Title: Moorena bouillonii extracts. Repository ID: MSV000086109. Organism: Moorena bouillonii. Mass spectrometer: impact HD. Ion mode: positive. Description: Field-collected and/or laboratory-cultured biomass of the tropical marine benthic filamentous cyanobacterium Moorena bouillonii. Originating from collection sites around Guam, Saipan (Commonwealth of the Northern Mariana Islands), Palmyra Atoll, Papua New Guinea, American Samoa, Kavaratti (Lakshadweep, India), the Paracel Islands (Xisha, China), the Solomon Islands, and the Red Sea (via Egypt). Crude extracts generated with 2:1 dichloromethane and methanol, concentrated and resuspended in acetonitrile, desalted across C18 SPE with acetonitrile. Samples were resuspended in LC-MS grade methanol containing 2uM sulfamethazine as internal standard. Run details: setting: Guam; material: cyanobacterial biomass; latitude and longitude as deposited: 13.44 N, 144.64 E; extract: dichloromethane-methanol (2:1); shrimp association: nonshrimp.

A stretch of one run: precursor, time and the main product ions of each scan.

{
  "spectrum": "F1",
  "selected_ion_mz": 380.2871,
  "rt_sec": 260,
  "msms": [[83.0536, 25], [95.0550, 10], [100.0826, 23], [109.0730, 10], [131.0596, 20], [159.0932, 17], [173.1111, 100], [174.1149, 12], [185.1129, 29], [211.1308, 12], [253.1804, 26], [255.1951, 18], [364.3477, 38], [380.2851, 34]]
}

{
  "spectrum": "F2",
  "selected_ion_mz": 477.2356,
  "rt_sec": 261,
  "msms": [[105.0421, 4], [117.0425, 13], [231.0986, 4], [239.0882, 9], [245.0801, 6], [281.1013, 4], [299.1279, 4], [359.1356, 5], [371.1550, 4], [372.1592, 8], [434.2986, 25], [435.3024, 8], [475.2215, 11], [477.2362, 100]]
}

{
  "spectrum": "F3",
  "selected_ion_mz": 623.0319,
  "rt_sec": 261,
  "msms": [[289.9315, 5], [331.9436, 9], [351.9512, 6], [393.9633, 20], [413.9714, 12], [415.9662, 11], [455.9828, 17], [457.9789, 5], [475.9893, 19], [477.9854, 31], [540.0046, 86], [541.0066, 9], [558.0150, 26], [623.0316, 100]]
}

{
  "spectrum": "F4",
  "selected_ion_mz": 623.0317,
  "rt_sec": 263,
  "msms": [[289.9307, 7], [331.9429, 11], [351.9505, 9], [393.9626, 21], [413.9703, 13], [415.9665, 14], [455.9827, 18], [475.9889, 22], [477.9854, 36], [538.2567, 7], [540.0037, 94], [541.0062, 10], [558.0153, 30], [623.0309, 100]]
}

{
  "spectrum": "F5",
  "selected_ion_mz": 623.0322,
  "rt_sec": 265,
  "msms": [[289.9306, 5], [331.9445, 10], [351.9515, 8], [393.9633, 19], [413.9711, 12], [415.9660, 12], [455.9826, 18], [457.9819, 5], [475.9893, 19], [477.9854, 32], [540.0037, 85], [541.0067, 10], [558.0149, 28], [623.0319, 100]]
}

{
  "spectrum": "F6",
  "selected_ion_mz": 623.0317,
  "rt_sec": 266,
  "msms": [[289.9309, 6], [331.9438, 12], [351.9509, 7], [393.9633, 21], [413.9700, 13], [415.9656, 13], [455.9830, 17], [457.9782, 5], [475.9901, 20], [477.9851, 36], [540.0043, 88], [541.0070, 10], [558.0155, 28], [623.0316, 100]]
}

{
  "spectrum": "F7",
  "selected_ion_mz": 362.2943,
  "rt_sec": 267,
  "msms": [[115.0260, 5], [117.0427, 24], [129.0426, 4], [216.0762, 4], [217.0810, 4], [229.0844, 5], [230.0903, 3], [254.0961, 2], [280.1540, 5], [332.2815, 7], [362.2948, 100]]
}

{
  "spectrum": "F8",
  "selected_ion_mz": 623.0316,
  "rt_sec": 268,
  "msms": [[289.9306, 6], [331.9438, 13], [351.9508, 8], [393.9633, 22], [413.9701, 14], [415.9655, 13], [455.9830, 19], [457.9791, 7], [475.9895, 20], [477.9853, 36], [540.0044, 90], [541.0067, 11], [558.0151, 30], [623.0320, 100]]
}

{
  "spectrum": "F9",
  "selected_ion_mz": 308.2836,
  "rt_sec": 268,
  "msms": [[72.0107, 76], [83.0542, 10], [95.0216, 11], [95.0543, 27], [109.0726, 23], [114.0639, 52], [128.0810, 44], [142.0985, 30], [154.1007, 11], [156.1149, 24], [170.1326, 19], [184.1475, 10], [226.1986, 15], [308.2832, 100]]
}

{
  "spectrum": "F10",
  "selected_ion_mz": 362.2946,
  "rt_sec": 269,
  "msms": [[115.0276, 6], [117.0435, 18], [119.0581, 3], [216.0726, 3], [229.0835, 3], [231.1001, 5], [245.0808, 4], [251.0887, 6], [332.1077, 3], [332.2838, 7], [362.2937, 100]]
}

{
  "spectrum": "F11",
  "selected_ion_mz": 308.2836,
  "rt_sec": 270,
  "msms": [[69.0370, 15], [72.0109, 100], [95.0557, 45], [109.0727, 18], [114.0636, 43], [119.0580, 13], [121.0732, 16], [128.0819, 29], [133.0769, 15], [142.0981, 24], [156.1153, 30], [170.1327, 20], [212.1836, 18], [308.2825, 84]]
}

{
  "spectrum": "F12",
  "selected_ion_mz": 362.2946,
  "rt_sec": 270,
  "msms": [[91.0225, 5], [109.0734, 4], [115.0260, 6], [117.0428, 21], [118.0450, 4], [131.0231, 5], [133.0375, 3], [143.0232, 4], [217.0806, 3], [229.0839, 4], [332.2820, 3], [362.2955, 100]]
}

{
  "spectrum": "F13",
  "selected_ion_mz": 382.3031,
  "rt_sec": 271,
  "msms": [[100.0828, 2], [117.0429, 2], [131.0589, 2], [133.0757, 4], [143.0616, 3], [159.0939, 13], [173.1118, 10], [185.1125, 3], [213.1461, 2], [223.1304, 2], [255.1954, 2], [300.2207, 40], [301.2235, 8], [382.3028, 100]]
}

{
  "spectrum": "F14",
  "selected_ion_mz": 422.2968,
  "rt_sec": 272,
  "msms": [[105.0407, 33], [114.1002, 68], [133.0748, 23], [141.0454, 27], [167.9748, 41], [171.1163, 43], [404.2807, 22], [420.3644, 33], [422.2966, 100]]
}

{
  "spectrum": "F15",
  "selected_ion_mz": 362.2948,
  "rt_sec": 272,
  "msms": [[81.0375, 6], [115.0265, 9], [117.0434, 16], [119.0616, 5], [143.0256, 10], [158.9395, 4], [172.1501, 4], [215.0700, 7], [216.0738, 6], [217.0827, 7], [231.1030, 6], [247.0947, 5], [332.2853, 4], [362.2942, 100]]
}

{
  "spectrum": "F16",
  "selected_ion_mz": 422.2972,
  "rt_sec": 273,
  "msms": [[105.0412, 38], [109.0746, 9], [114.1002, 38], [117.0434, 17], [131.0594, 13], [167.9752, 14], [171.1166, 32], [404.1457, 8], [404.2821, 24], [405.2889, 12], [422.2929, 100]]
}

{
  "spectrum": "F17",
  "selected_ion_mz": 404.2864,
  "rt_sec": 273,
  "msms": [[83.0535, 4], [95.0574, 6], [105.0049, 7], [105.0434, 5], [109.0364, 5], [133.0740, 3], [171.1154, 8], [185.1149, 4], [263.2246, 3], [297.2133, 5], [334.2993, 5], [402.2825, 4], [402.3272, 62], [404.2855, 100]]
}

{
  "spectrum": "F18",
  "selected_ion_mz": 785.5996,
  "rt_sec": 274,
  "msms": [[402.3282, 34], [403.3293, 10], [404.2863, 43], [404.3404, 5], [405.2889, 14], [422.2972, 100], [423.3005, 30], [424.3033, 3]]
}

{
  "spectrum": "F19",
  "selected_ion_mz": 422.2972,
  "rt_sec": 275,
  "msms": [[105.0061, 8], [105.0420, 35], [114.1000, 26], [121.0391, 9], [133.0764, 13], [169.0804, 8], [171.1196, 12], [404.2921, 16], [405.2879, 15], [422.2950, 100]]
}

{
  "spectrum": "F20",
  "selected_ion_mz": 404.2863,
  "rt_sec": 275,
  "msms": [[81.0381, 9], [105.0046, 20], [105.0413, 20], [109.0718, 11], [143.0619, 9], [167.0657, 10], [171.1143, 11], [263.2243, 8], [297.2187, 11], [308.2838, 18], [334.2980, 22], [402.2425, 16], [402.3286, 46], [404.2841, 100]]
}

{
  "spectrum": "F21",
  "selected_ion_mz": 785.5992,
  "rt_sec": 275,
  "msms": [[402.2827, 3], [402.3287, 38], [403.3306, 10], [404.2871, 47], [404.3429, 12], [405.2871, 14], [405.3471, 3], [406.2981, 2], [422.2973, 100], [423.3032, 32], [424.3029, 5], [782.4678, 5], [783.3528, 3], [783.4852, 3]]
}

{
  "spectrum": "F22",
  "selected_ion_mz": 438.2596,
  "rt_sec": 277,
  "msms": [[100.0829, 11], [105.0418, 6], [131.0599, 8], [133.0769, 6], [155.0678, 2], [167.9698, 17], [168.9741, 3], [195.0810, 3], [270.0255, 5], [435.2771, 3], [436.1596, 3], [436.3084, 5], [438.2603, 100]]
}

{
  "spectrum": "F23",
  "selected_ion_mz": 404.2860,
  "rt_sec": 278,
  "msms": [[105.0414, 19], [109.0708, 8], [119.0593, 6], [149.0011, 7], [151.0883, 6], [157.0802, 7], [249.1106, 12], [297.2136, 6], [308.2805, 6], [327.1608, 9], [334.2985, 12], [402.2457, 8], [402.3276, 74], [404.2855, 100]]
}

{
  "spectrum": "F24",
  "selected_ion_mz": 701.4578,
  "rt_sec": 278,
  "msms": [[101.0304, 14], [358.2455, 11], [386.2411, 10], [402.2391, 8], [430.2350, 8], [524.3540, 56], [525.3551, 19], [552.3490, 48], [553.3505, 17], [609.4080, 37], [610.4120, 19], [669.4305, 100], [670.4334, 47], [671.4327, 15]]
}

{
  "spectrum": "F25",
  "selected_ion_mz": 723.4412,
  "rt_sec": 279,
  "msms": [[197.1135, 1], [631.3898, 3], [632.3814, 1], [633.3951, 2], [663.4180, 47], [664.4198, 21], [665.4232, 4], [666.4161, 2], [693.4224, 1], [721.4115, 2], [723.4396, 100]]
}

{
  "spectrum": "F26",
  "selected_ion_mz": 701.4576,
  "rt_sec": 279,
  "msms": [[101.0308, 12], [358.2467, 11], [386.2460, 10], [402.2400, 9], [430.2358, 11], [524.3542, 58], [525.3564, 23], [552.3483, 46], [553.3526, 18], [609.4097, 37], [610.4114, 18], [669.4307, 100], [670.4339, 46], [671.4349, 13]]
}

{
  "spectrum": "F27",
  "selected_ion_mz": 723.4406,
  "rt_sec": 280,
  "msms": [[609.4137, 1], [631.3962, 3], [632.3890, 1], [633.4065, 3], [634.4109, 1], [663.4176, 47], [664.4206, 19], [665.4227, 6], [666.4209, 1], [723.4393, 100]]
}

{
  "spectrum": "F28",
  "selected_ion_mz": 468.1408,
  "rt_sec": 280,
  "msms": [[105.0416, 100], [106.0443, 14], [117.0422, 6], [167.9709, 7], [223.0962, 7], [260.0051, 5], [286.0239, 4], [287.1313, 4], [301.1459, 14], [302.1512, 4], [364.0724, 28], [365.0775, 8], [390.0884, 5], [468.1392, 29]]
}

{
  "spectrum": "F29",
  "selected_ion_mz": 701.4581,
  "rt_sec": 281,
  "msms": [[101.0304, 13], [358.2465, 13], [386.2445, 9], [402.2397, 8], [430.2361, 10], [524.3530, 63], [525.3562, 22], [552.3495, 47], [553.3530, 18], [609.4083, 37], [610.4105, 17], [669.4305, 100], [670.4329, 41], [671.4328, 11]]
}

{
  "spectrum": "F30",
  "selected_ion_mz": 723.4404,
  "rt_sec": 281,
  "msms": [[631.3919, 4], [632.3958, 1], [633.4061, 3], [663.4185, 49], [664.4205, 23], [665.4210, 7], [666.4182, 2], [723.4400, 100]]
}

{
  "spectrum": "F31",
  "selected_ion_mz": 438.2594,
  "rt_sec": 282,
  "msms": [[93.0385, 6], [100.0832, 8], [105.0431, 7], [114.1023, 5], [133.0758, 6], [141.0471, 5], [148.0974, 4], [167.9723, 13], [185.1105, 5], [253.1799, 4], [270.0281, 4], [435.2652, 4], [436.3109, 6], [438.2584, 100]]
}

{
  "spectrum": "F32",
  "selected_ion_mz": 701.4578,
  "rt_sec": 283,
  "msms": [[101.0303, 14], [358.2474, 16], [386.2432, 12], [524.3542, 61], [525.3570, 22], [552.3484, 46], [553.3505, 19], [609.4081, 40], [610.4121, 19], [659.2885, 37], [660.2904, 14], [669.4304, 100], [670.4324, 44], [671.4359, 13]]
}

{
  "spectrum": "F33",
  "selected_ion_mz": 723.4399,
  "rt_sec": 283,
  "msms": [[631.3874, 2], [632.3945, 2], [633.4093, 2], [663.4175, 44], [664.4220, 20], [665.4215, 6], [666.4207, 1], [721.4287, 1], [723.4398, 100]]
}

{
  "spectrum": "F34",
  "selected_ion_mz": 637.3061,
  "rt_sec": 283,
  "msms": [[117.0433, 2], [147.0941, 6], [239.0315, 6], [337.0142, 27], [338.0193, 4], [393.0790, 35], [394.0834, 6], [469.1121, 9], [525.1785, 36], [526.1797, 9], [581.2422, 100], [582.2450, 33], [583.2476, 7], [637.3049, 28]]
}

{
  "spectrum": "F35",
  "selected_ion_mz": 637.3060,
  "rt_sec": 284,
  "msms": [[147.0932, 8], [239.0313, 5], [295.0965, 3], [337.0141, 33], [338.0160, 4], [393.0792, 40], [394.0833, 7], [469.1127, 8], [525.1779, 40], [526.1799, 11], [581.2419, 100], [582.2448, 31], [583.2491, 5], [637.3055, 27]]
}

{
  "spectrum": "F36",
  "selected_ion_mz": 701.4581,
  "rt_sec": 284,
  "msms": [[101.0304, 11], [358.2475, 12], [386.2436, 10], [524.3538, 52], [525.3580, 20], [552.3489, 42], [553.3519, 17], [609.4078, 29], [610.4115, 16], [659.2884, 100], [660.2928, 30], [669.4301, 84], [670.4334, 37], [671.4341, 12]]
}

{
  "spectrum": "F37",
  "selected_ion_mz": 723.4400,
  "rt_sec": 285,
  "msms": [[631.3890, 5], [632.3954, 2], [633.3998, 3], [659.2837, 2], [660.2938, 1], [663.4181, 50], [664.4211, 21], [665.4219, 6], [666.4158, 2], [721.4510, 2], [723.4395, 100]]
}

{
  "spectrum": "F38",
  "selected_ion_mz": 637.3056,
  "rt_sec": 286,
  "msms": [[147.0927, 9], [239.0310, 6], [295.0977, 4], [337.0136, 40], [338.0179, 5], [393.0794, 43], [394.0806, 7], [469.1132, 10], [525.1780, 43], [526.1824, 13], [581.2418, 100], [582.2455, 37], [583.2482, 6], [637.3060, 28]]
}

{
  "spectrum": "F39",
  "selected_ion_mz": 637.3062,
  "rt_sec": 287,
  "msms": [[147.0940, 8], [239.0315, 5], [337.0139, 39], [338.0166, 6], [393.0796, 39], [394.0841, 6], [469.1128, 9], [525.1779, 39], [526.1822, 11], [527.1816, 2], [581.2418, 100], [582.2451, 33], [583.2471, 6], [637.3042, 24]]
}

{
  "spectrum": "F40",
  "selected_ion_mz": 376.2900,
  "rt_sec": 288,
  "msms": [[72.0108, 10], [81.0395, 8], [95.0553, 9], [109.0717, 8], [142.0982, 14], [156.1136, 7], [168.1153, 7], [170.1339, 11], [184.1127, 10], [245.1116, 7], [308.2847, 100], [309.2861, 11], [340.3126, 27], [344.2589, 9]]
}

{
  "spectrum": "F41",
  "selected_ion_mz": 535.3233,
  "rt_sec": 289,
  "msms": [[157.0246, 18], [299.0555, 5], [341.1091, 16], [375.2812, 5], [379.1652, 25], [380.1688, 5], [383.2496, 73], [384.2495, 18], [401.2610, 12], [517.3098, 55], [518.3160, 16], [519.3145, 7], [533.2426, 14], [535.3207, 100]]
}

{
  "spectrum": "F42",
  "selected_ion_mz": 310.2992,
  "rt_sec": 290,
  "msms": [[88.0447, 3], [102.0618, 3], [228.2155, 100], [229.2186, 12], [310.2983, 17]]
}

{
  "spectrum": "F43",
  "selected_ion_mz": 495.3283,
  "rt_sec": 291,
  "msms": [[95.0554, 56], [99.0151, 54], [109.0734, 35], [117.0431, 100], [119.0588, 35], [121.0750, 56], [123.0540, 62], [123.0900, 32], [139.0509, 46], [147.0936, 39], [161.1096, 29], [179.1595, 91], [221.1362, 29], [263.2225, 74]]
}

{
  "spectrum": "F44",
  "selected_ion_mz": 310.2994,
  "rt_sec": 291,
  "msms": [[88.0450, 3], [102.0619, 3], [228.2158, 100], [229.2196, 14], [310.2987, 15]]
}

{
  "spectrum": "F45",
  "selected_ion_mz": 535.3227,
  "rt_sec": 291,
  "msms": [[157.0245, 9], [223.0462, 7], [267.0714, 7], [341.1106, 18], [355.0609, 10], [375.2793, 6], [379.1657, 23], [383.2482, 60], [384.2514, 17], [517.3110, 65], [518.3112, 29], [519.3173, 7], [533.2438, 13], [535.3222, 100]]
}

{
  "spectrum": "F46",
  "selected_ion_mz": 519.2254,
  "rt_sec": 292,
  "msms": [[91.0231, 4], [105.0414, 4], [117.0429, 23], [149.0369, 7], [157.0240, 24], [299.0500, 8], [312.1008, 10], [383.2491, 54], [384.2527, 20], [516.2083, 4], [516.3019, 4], [517.2142, 6], [517.3086, 26], [519.2255, 100]]
}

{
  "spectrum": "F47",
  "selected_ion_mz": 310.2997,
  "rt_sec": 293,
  "msms": [[88.0445, 3], [102.0621, 3], [228.2158, 100], [229.2191, 13], [310.2991, 14]]
}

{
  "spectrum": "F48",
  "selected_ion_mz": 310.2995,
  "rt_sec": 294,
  "msms": [[88.0446, 4], [102.0624, 4], [228.2158, 100], [229.2191, 14], [310.2990, 14]]
}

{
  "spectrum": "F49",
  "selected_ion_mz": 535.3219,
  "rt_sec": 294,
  "msms": [[157.0249, 17], [223.0469, 20], [225.0258, 14], [284.9962, 23], [299.0506, 15], [341.1110, 12], [355.0611, 23], [379.1660, 25], [383.2478, 97], [384.2517, 24], [517.3100, 100], [518.3158, 30], [533.2426, 17], [535.3220, 100]]
}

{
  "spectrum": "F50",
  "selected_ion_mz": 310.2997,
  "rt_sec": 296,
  "msms": [[88.0446, 5], [102.0622, 3], [228.2158, 100], [229.2198, 15], [310.2990, 15]]
}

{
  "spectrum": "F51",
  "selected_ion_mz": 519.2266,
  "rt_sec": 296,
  "msms": [[117.0440, 4], [120.0611, 3], [129.0444, 2], [131.0586, 3], [141.0441, 2], [181.0816, 2], [267.0652, 2], [281.0371, 2], [299.0463, 4], [312.0991, 2], [517.2011, 2], [517.3013, 6], [517.3567, 3], [519.2274, 100]]
}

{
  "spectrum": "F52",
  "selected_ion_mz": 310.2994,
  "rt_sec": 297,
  "msms": [[88.0448, 4], [102.0625, 3], [228.2157, 100], [229.2190, 13], [310.2987, 15]]
}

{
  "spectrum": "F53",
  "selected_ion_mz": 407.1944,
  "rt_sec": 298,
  "msms": [[105.0055, 17], [105.0413, 100], [106.0446, 12], [191.0523, 5], [225.0758, 13], [249.1126, 19], [250.1187, 5], [251.0906, 31], [252.0947, 9], [327.1647, 19], [328.1680, 6], [329.1448, 48], [330.1469, 10], [405.1775, 9]]
}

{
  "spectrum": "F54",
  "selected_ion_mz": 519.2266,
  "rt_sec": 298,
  "msms": [[105.0405, 3], [117.0431, 6], [119.0594, 4], [147.0917, 3], [149.0216, 3], [249.1395, 2], [267.0707, 5], [281.0399, 2], [299.0485, 6], [300.0553, 2], [312.1008, 4], [517.3278, 4], [517.3965, 3], [519.2259, 100]]
}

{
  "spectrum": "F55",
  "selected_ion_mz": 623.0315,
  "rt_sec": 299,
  "msms": [[289.9316, 7], [331.9440, 13], [351.9503, 9], [393.9634, 23], [413.9701, 15], [415.9654, 12], [455.9825, 19], [457.9797, 7], [475.9899, 21], [477.9854, 35], [540.0031, 91], [541.0060, 10], [558.0153, 30], [623.0316, 100]]
}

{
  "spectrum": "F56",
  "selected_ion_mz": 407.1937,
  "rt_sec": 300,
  "msms": [[103.0238, 5], [105.0056, 9], [105.0411, 100], [106.0452, 7], [225.0743, 11], [249.1126, 56], [250.1158, 13], [251.0925, 24], [252.0939, 5], [327.1633, 52], [328.1678, 13], [329.1425, 32], [330.1434, 8], [405.1806, 15]]
}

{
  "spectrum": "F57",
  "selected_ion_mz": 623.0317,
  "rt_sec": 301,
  "msms": [[289.9315, 7], [331.9424, 11], [351.9517, 8], [393.9639, 21], [413.9702, 12], [415.9654, 12], [455.9827, 20], [457.9776, 7], [475.9897, 21], [477.9851, 37], [540.0040, 90], [541.0074, 11], [558.0153, 29], [623.0317, 100]]
}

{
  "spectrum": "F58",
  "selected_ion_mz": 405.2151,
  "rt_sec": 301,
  "msms": [[95.0176, 3], [105.0051, 6], [105.0412, 100], [106.0451, 11], [147.0193, 4], [221.0773, 4], [225.0737, 6], [249.1128, 46], [250.1159, 12], [251.0907, 15], [327.1638, 48], [328.1676, 13], [329.1435, 20], [405.2185, 3]]
}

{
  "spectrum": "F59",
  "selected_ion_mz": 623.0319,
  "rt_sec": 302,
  "msms": [[289.9304, 5], [331.9439, 10], [351.9509, 6], [393.9633, 19], [413.9709, 13], [415.9666, 11], [455.9833, 18], [457.9781, 5], [475.9899, 22], [477.9851, 31], [540.0040, 84], [541.0070, 10], [558.0153, 29], [623.0321, 100]]
}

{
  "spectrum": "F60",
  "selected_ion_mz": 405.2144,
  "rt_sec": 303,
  "msms": [[105.0055, 9], [105.0411, 89], [106.0448, 10], [219.0625, 5], [221.0848, 6], [249.1125, 83], [250.1162, 18], [327.1277, 6], [327.1632, 100], [328.1674, 26], [329.1641, 9], [330.2752, 5], [402.3263, 7], [403.2332, 5]]
}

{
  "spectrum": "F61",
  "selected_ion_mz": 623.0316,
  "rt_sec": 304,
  "msms": [[289.9310, 6], [331.9445, 10], [351.9514, 6], [393.9635, 20], [413.9706, 12], [415.9667, 10], [455.9837, 17], [457.9793, 5], [475.9903, 18], [477.9852, 32], [540.0038, 84], [541.0066, 10], [558.0143, 29], [623.0317, 100]]
}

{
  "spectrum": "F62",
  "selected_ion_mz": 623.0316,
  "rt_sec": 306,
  "msms": [[289.9308, 6], [331.9435, 9], [351.9510, 6], [393.9643, 18], [413.9695, 12], [415.9652, 10], [455.9822, 16], [457.9770, 6], [475.9898, 17], [477.9850, 32], [540.0033, 88], [541.0068, 9], [558.0141, 28], [623.0316, 100]]
}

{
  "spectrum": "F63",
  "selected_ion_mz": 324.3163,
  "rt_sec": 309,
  "msms": [[242.2325, 100], [243.2360, 16], [324.3163, 19]]
}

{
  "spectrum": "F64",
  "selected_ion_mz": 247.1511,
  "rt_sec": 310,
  "msms": [[107.0332, 10], [124.0613, 100], [125.0635, 10], [141.0453, 5], [148.0628, 28], [149.0651, 5], [165.0923, 12], [202.0558, 8], [215.0670, 7], [228.0785, 10], [229.0839, 8]]
}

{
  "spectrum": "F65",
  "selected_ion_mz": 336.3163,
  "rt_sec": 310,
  "msms": [[83.0541, 23], [95.0554, 9], [97.0351, 8], [97.0713, 10], [100.0462, 13], [114.0633, 11], [121.0746, 7], [128.0806, 7], [135.0912, 18], [149.1088, 9], [163.1267, 9], [219.1931, 14], [254.2332, 17], [336.3159, 100]]
}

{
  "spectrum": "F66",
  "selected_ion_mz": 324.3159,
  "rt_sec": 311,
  "msms": [[88.0450, 3], [242.2324, 100], [243.2353, 15], [244.2407, 2], [324.3145, 19]]
}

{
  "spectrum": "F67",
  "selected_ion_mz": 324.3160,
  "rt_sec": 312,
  "msms": [[88.0452, 2], [102.0622, 3], [242.2328, 100], [243.2357, 13], [324.3151, 15]]
}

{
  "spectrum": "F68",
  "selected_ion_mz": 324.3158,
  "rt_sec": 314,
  "msms": [[88.0453, 2], [102.0614, 4], [242.2324, 100], [243.2357, 12], [324.3149, 17]]
}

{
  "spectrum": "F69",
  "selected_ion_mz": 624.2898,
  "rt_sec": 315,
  "msms": [[393.9632, 3], [455.9834, 2], [475.9897, 3], [477.9852, 4], [540.0036, 12], [558.0146, 4], [622.0287, 100]]
}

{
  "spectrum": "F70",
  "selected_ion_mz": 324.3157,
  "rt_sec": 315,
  "msms": [[88.0445, 3], [102.0624, 3], [242.2326, 100], [243.2361, 13], [324.3155, 18]]
}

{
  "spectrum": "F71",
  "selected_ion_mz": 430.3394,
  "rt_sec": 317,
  "msms": [[83.0528, 6], [95.0555, 6], [100.0820, 9], [147.0928, 6], [224.1848, 6], [245.2103, 8], [263.2224, 8], [280.2502, 17], [312.2775, 7], [362.3334, 100], [363.3364, 23], [394.3618, 30], [395.3627, 6], [398.3113, 10]]
}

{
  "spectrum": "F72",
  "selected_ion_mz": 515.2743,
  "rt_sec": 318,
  "msms": [[105.0404, 6], [117.0431, 29], [118.0469, 11], [119.0585, 17], [120.0608, 3], [131.0595, 4], [133.0759, 6], [163.0565, 3], [173.1120, 5], [217.0845, 3], [219.0986, 4], [229.0838, 6], [231.0997, 6], [515.2730, 100]]
}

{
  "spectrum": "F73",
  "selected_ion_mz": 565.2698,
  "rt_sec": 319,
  "msms": [[105.0050, 14], [105.0419, 4], [117.0436, 5], [121.0736, 2], [129.0457, 2], [135.0945, 2], [169.0056, 9], [169.0800, 3], [184.0286, 6], [519.2186, 2], [562.3500, 3], [563.2531, 3], [563.3619, 5], [565.2703, 100]]
}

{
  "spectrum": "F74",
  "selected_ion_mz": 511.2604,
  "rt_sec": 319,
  "msms": [[115.0270, 8], [117.0427, 100], [118.0460, 12], [119.0582, 14], [131.0244, 7], [131.0589, 8], [133.0760, 7], [173.1109, 40], [174.1159, 8], [185.1149, 10], [219.0993, 8], [229.0837, 10], [231.1005, 15], [247.0989, 11]]
}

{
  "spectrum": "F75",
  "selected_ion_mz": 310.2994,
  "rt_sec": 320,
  "msms": [[72.0109, 38], [97.0713, 3], [100.0466, 4], [114.0639, 17], [128.0810, 15], [142.0987, 15], [156.1153, 9], [170.1324, 7], [184.1497, 4], [198.1667, 4], [212.1833, 4], [226.2009, 3], [254.2334, 3], [310.2992, 100]]
}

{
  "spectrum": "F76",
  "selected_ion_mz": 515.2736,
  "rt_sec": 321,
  "msms": [[105.0411, 20], [117.0424, 66], [118.0478, 21], [119.0586, 40], [129.0432, 7], [131.0230, 8], [133.0761, 25], [145.0779, 8], [231.0983, 7], [313.1659, 8], [362.3368, 9], [415.2791, 8], [416.2786, 8], [515.2723, 100]]
}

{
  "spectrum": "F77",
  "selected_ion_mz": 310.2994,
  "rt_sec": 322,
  "msms": [[72.0110, 42], [100.0465, 6], [114.0639, 17], [128.0814, 17], [142.0986, 15], [156.1160, 9], [170.1322, 8], [184.1490, 5], [198.1659, 3], [212.1830, 4], [226.1996, 3], [240.2159, 3], [254.2328, 3], [310.2991, 100]]
}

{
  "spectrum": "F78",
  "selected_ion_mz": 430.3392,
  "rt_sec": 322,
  "msms": [[95.0556, 5], [100.0446, 5], [100.0826, 12], [109.0734, 9], [168.1181, 5], [245.2096, 7], [263.2230, 10], [280.2504, 12], [312.2778, 8], [362.3340, 100], [363.3365, 21], [394.3605, 28], [395.3654, 5], [398.3121, 8]]
}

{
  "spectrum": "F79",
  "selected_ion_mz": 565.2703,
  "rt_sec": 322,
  "msms": [[105.0400, 4], [117.0414, 5], [169.0069, 10], [171.0948, 4], [184.0344, 5], [229.0855, 4], [338.2916, 6], [503.2406, 5], [505.4124, 4], [519.2256, 4], [562.3589, 7], [563.2491, 5], [563.3656, 11], [565.2686, 100]]
}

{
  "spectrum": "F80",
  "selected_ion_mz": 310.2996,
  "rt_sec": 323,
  "msms": [[72.0111, 52], [95.0552, 3], [97.0719, 3], [100.0461, 5], [114.0640, 20], [128.0811, 18], [142.0983, 18], [156.1154, 10], [170.1327, 8], [184.1504, 4], [198.1672, 4], [212.1831, 3], [254.2336, 5], [310.2991, 100]]
}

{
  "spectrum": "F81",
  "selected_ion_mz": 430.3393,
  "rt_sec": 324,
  "msms": [[81.0383, 6], [95.0557, 7], [100.0825, 12], [109.0730, 6], [123.0902, 7], [245.2114, 10], [263.2216, 7], [280.2520, 21], [312.2782, 12], [362.3330, 100], [363.3381, 29], [394.3603, 31], [395.3659, 8], [398.3145, 15]]
}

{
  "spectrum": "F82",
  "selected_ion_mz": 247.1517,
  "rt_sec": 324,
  "msms": [[91.0241, 3], [107.0314, 6], [108.0347, 4], [124.0610, 100], [125.0634, 4], [148.0621, 27], [165.0919, 11], [202.0558, 5], [228.0794, 3]]
}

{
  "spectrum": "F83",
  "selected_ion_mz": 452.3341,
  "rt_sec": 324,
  "msms": [[90.0605, 12], [91.0232, 7], [105.0396, 7], [117.0421, 13], [131.0590, 6], [137.1064, 9], [157.0777, 9], [167.9713, 28], [209.1109, 6], [416.3406, 100], [417.3453, 17], [418.3527, 6], [432.1739, 11], [449.2913, 6]]
}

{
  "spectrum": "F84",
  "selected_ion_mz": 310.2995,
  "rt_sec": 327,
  "msms": [[72.0110, 43], [97.0708, 3], [100.0459, 7], [114.0640, 19], [128.0813, 16], [142.0984, 13], [156.1157, 10], [170.1319, 7], [184.1501, 5], [198.1669, 3], [212.1832, 3], [226.1989, 2], [254.2335, 3], [310.2992, 100]]
}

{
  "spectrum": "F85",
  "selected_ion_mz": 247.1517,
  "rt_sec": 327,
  "msms": [[83.0298, 6], [108.0369, 5], [115.0259, 4], [124.0601, 100], [148.0634, 15], [165.0916, 21], [215.0711, 5], [229.0833, 7]]
}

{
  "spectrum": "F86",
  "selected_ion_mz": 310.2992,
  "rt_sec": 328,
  "msms": [[72.0109, 48], [97.0718, 3], [100.0465, 6], [114.0642, 22], [128.0815, 17], [142.0984, 19], [156.1158, 9], [170.1325, 5], [184.1497, 4], [198.1669, 4], [226.1991, 3], [240.2156, 3], [268.2866, 3], [310.2992, 100]]
}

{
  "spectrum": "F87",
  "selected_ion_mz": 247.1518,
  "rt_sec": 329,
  "msms": [[83.0291, 5], [107.0333, 10], [124.0608, 100], [125.0639, 7], [148.0634, 11], [149.0683, 4], [165.0930, 8], [189.0934, 7], [202.0606, 5], [215.0690, 5], [229.0850, 5], [245.0801, 6]]
}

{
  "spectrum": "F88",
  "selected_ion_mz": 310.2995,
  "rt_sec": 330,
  "msms": [[72.0109, 40], [102.0601, 4], [114.0638, 16], [116.0795, 10], [128.0803, 16], [130.0964, 5], [142.0996, 14], [144.1152, 6], [156.1152, 11], [170.1330, 6], [184.1494, 5], [228.2158, 9], [240.2180, 5], [310.2997, 100]]
}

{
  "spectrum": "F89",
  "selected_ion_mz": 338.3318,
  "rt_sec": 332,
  "msms": [[88.0452, 3], [116.0820, 2], [254.2363, 4], [256.2489, 100], [257.2522, 18], [338.3320, 22]]
}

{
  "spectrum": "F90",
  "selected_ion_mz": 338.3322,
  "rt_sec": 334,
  "msms": [[102.0625, 3], [256.2491, 100], [257.2526, 17], [258.2552, 3], [338.3320, 21]]
}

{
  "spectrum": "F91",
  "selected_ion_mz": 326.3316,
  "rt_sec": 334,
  "msms": [[81.0384, 1], [83.0535, 1], [88.0449, 3], [102.0625, 3], [144.1134, 1], [158.1307, 3], [172.1496, 1], [256.2488, 46], [257.2528, 7], [258.2542, 2], [284.2830, 2], [324.3177, 2], [326.3314, 100]]
}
